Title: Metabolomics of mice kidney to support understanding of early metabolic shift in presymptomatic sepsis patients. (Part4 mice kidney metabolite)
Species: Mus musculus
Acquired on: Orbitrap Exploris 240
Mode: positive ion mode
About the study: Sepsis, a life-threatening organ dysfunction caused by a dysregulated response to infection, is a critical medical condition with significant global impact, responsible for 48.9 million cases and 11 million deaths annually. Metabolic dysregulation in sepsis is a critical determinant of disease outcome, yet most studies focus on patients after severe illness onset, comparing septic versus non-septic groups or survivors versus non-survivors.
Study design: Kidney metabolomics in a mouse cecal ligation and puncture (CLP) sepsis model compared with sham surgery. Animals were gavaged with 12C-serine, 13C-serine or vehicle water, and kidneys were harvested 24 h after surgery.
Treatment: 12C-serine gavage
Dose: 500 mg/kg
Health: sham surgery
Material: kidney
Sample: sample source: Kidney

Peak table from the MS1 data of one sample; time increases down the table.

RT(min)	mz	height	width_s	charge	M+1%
1.15	87.055	4.1e5	4	-	-
1.15	376.051	3.7e5	2	-	-
1.15	95.060	3.1e5	4	-	-
1.15	157.074	3.1e5	3	-	-
1.15	127.021	2.4e5	3	-	-
1.15	262.140	2.3e5	4	-	-
1.15	253.033	2.1e5	2	-	-
1.15	773.078	2.1e5	3	-	-
1.15	539.022	2.1e5	2	-	-
1.15	414.008	1.7e5	3	-	-
1.15	109.076	1.7e5	3	-	-
1.16	282.155	6.4e5	3	-	-
1.16	196.968	4.1e5	3	-	-
1.16	373.068	4.1e5	3	-	-
1.16	86.096	1.7e5	5	-	-
1.16	238.119	1.6e5	4	-	-
1.17	290.100	1.2e6	3	-	-
1.17	175.144	8.3e5	3	-	-
1.17	249.145	4.1e5	3	-	-
1.17	297.105	3.5e5	3	-	-
1.17	216.063	1.9e5	3	-	-
1.18	219.134	1.3e6	3	-	-
1.18	279.155	6.3e5	3	-	-
1.18	248.161	5.0e5	3	-	-
1.18	189.980	4.5e5	3	-	-
1.18	148.097	2.5e5	3	-	-
1.18	291.155	2.3e5	5	-	-
1.19	74.060	1.7e6	2	-	-
1.19	262.151	6.3e5	3	-	-
1.19	184.064	3.4e5	3	-	-
1.19	236.113	3.4e5	5	-	-
1.19	276.155	3.4e5	5	-	-
1.19	257.124	2.8e5	5	-	-
1.19	179.055	2.7e5	3	-	-
1.19	115.039	2.6e5	3	-	-
1.19	290.088	1.7e5	2	-	-
1.19	308.097	1.7e5	4	-	-
1.20	227.114	1.3e6	3	1	11
1.20	275.173	1.1e6	3	1	14
1.20	132.065	4.6e5	4	-	-
1.20	177.087	2.9e5	3	-	-
1.20	309.129	2.3e5	4	-	-
1.20	133.049	1.7e5	4	-	-
1.20	219.990	1.6e5	3	-	-
1.21	84.044	1.3e6	3	1	10
1.21	176.116	9.3e5	3	-	-
1.21	237.181	7.0e5	3	-	-
1.21	119.118	4.0e5	3	-	-
1.21	247.058	2.1e5	3	-	-
1.21	314.171	1.7e5	3	-	-
1.22	162.124	1.5e6	4	-	-
1.22	116.071	1.0e6	4	-	-
1.22	158.092	1.0e6	3	-	-
1.22	247.985	7.8e5	3	-	-
1.22	164.109	7.6e5	3	-	-
1.22	153.092	6.7e5	3	-	-
1.22	210.134	4.5e5	3	-	-
1.22	157.108	4.2e5	3	-	-
1.22	432.222	4.2e5	3	-	-
1.22	284.135	2.8e5	2	-	-
1.22	191.066	1.7e5	3	-	-
1.22	135.081	1.6e5	3	-	-
1.23	180.087	1.3e6	4	-	-
1.23	154.134	7.8e5	3	-	-
1.23	134.118	7.1e5	4	-	-
1.23	349.033	6.6e5	3	-	-
1.23	76.076	6.4e5	3	-	-
1.23	282.118	4.6e5	3	-	-
1.23	145.050	4.2e5	3	-	-
1.23	85.028	4.1e5	6	-	-
1.23	163.060	3.5e5	5	-	-
1.23	229.975	3.0e5	3	-	-
1.23	109.076	2.6e5	3	-	-
1.23	280.995	2.5e5	4	-	-
1.23	176.092	2.4e5	5	-	-
1.23	140.143	2.3e5	3	-	-
1.23	86.060	1.6e5	5	-	-
1.24	183.086	1.3e6	3	-	-
1.24	232.140	4.0e5	3	-	-
1.24	165.076	4.0e5	3	-	-
1.24	207.098	2.6e5	7	-	-
1.24	104.071	2.2e5	2	-	-
1.24	194.102	1.8e5	5	-	-
1.26	205.068	1.7e6	3	-	-
1.26	262.151	1.0e6	3	-	-
1.26	234.108	6.5e5	3	-	-
1.26	389.132	6.3e5	5	-	-
1.26	74.096	3.6e5	5	-	-
1.26	221.042	3.5e5	3	-	-
1.27	141.999	9.4e5	3	-	-
1.27	243.183	8.3e5	2	-	-
1.29	222.183	3.2e5	3	-	-
1.29	119.959	2.1e5	48	-	-
1.29	289.162	1.8e5	4	-	-
1.29	240.053	1.7e5	3	-	-
1.29	177.956	1.6e5	9	-	-
1.30	273.003	3.9e5	3	-	-
1.30	244.129	3.4e5	3	-	-
1.31	237.181	7.4e5	3	-	-
1.31	105.113	4.8e5	5	-	-
1.31	233.063	3.1e5	3	-	-
1.31	176.103	1.8e5	4	-	-
1.32	190.107	1.0e6	4	-	-
1.32	260.053	6.7e5	3	-	-
1.32	250.985	5.7e5	3	-	-
1.32	241.129	5.6e5	3	-	-
1.32	194.102	5.3e5	3	-	-
1.32	189.016	4.9e5	3	-	-
1.32	159.076	2.4e5	3	-	-
1.32	192.123	1.7e5	3	-	-
1.33	150.076	1.3e6	4	-	-
1.33	315.168	1.0e6	2	-	-
1.33	166.053	8.7e5	3	-	-
1.33	133.050	8.7e5	3	-	-
1.33	132.066	5.4e5	3	-	-
1.33	395.171	5.0e5	3	-	-
1.33	176.092	4.0e5	4	-	-
1.33	391.008	3.5e5	2	-	-
1.33	115.039	3.5e5	3	-	-
1.33	220.071	3.0e5	3	-	-
1.33	76.039	2.9e5	3	-	-
1.33	301.189	2.6e5	2	-	-
1.33	146.081	2.3e5	3	-	-
1.33	184.073	2.2e5	3	-	-
1.33	254.069	2.2e5	3	-	-
1.33	138.055	1.8e5	3	-	-
1.35	218.113	1.6e6	3	-	-
1.35	224.993	1.3e6	2	-	-
1.35	426.985	1.1e6	3	-	-
1.35	204.087	1.0e6	4	-	-
1.35	86.096	9.7e5	4	-	-
1.35	177.087	9.5e5	3	-	-
1.35	286.961	9.3e5	3	-	-
1.35	139.015	8.9e5	3	-	-
1.35	147.076	8.0e5	3	-	-
1.35	199.086	4.9e5	3	-	-
1.35	186.076	4.6e5	4	-	-
1.35	169.026	4.1e5	2	-	-
1.35	222.097	3.1e5	3	-	-
1.35	290.135	2.0e5	3	-	-
1.35	236.045	1.8e5	4	-	-
1.35	428.986	1.7e5	3	-	-
1.36	290.100	9.3e5	3	-	-
1.36	313.310	1.8e5	219	-	-
1.37	69.033	6.7e5	3	-	-
1.37	170.092	4.4e5	3	-	-
1.38	291.130	1.3e6	3	-	-
1.38	276.167	5.3e5	4	-	-
1.38	144.102	2.1e5	5	-	-
1.38	257.248	1.6e5	199	-	-
1.39	69.137	1.1e6	3	-	-
1.39	111.148	5.4e5	3	-	-
1.39	288.248	4.9e5	3	-	-
1.39	290.146	2.1e5	3	-	-
1.40	85.028	1.4e6	4	-	-
1.40	203.086	8.6e5	5	-	-
1.40	341.331	8.3e5	3	-	-
1.40	172.166	7.4e5	4	-	-
1.40	279.191	6.3e5	3	-	-
1.40	191.103	4.5e5	3	-	-
1.40	275.135	2.9e5	3	-	-
1.41	117.959	1.4e6	5	-	-
1.41	69.045	7.3e5	5	-	-
1.41	129.066	1.8e5	5	-	-
1.42	73.969	3.6e5	16	-	-
1.42	248.124	2.4e5	3	-	-
1.42	118.943	2.0e5	16	-	-
1.43	247.042	7.9e5	3	-	-
1.43	263.016	2.6e5	2	-	-
1.43	224.077	1.8e5	3	-	-
1.44	235.092	3.6e5	3	-	-
1.44	132.102	3.4e5	8	-	-
1.46	114.091	6.9e5	4	-	-
1.46	304.162	6.0e5	3	-	-
1.47	204.087	1.2e6	5	1	9
1.47	222.097	8.3e5	4	-	-
1.47	161.092	6.5e5	4	-	-
1.47	186.076	6.3e5	6	-	-
1.47	72.081	3.4e5	3	-	-
1.47	260.053	3.3e5	4	-	-
1.47	221.113	2.5e5	3	-	-
1.47	465.169	2.1e5	3	-	-
1.47	205.082	1.9e5	3	-	-
1.47	144.065	1.8e5	6	-	-
1.47	168.066	1.7e5	5	-	-
1.47	233.149	1.6e5	4	-	-
1.48	514.172	1.0e6	3	-	-
1.48	215.995	1.0e6	3	-	-
1.48	285.053	6.9e5	3	-	-
1.48	399.108	6.7e5	3	-	-
1.48	89.964	5.2e5	15	-	-
1.48	231.134	3.5e5	3	-	-
1.48	162.076	2.0e5	4	-	-
1.49	137.071	1.7e6	3	-	-
1.49	244.079	1.2e6	5	1	9
1.50	218.114	2.3e5	2	-	-
1.50	120.066	2.1e5	3	-	-
1.50	435.106	1.8e5	2	-	-
1.51	168.087	1.6e6	4	-	-
1.51	150.076	8.7e5	4	-	-
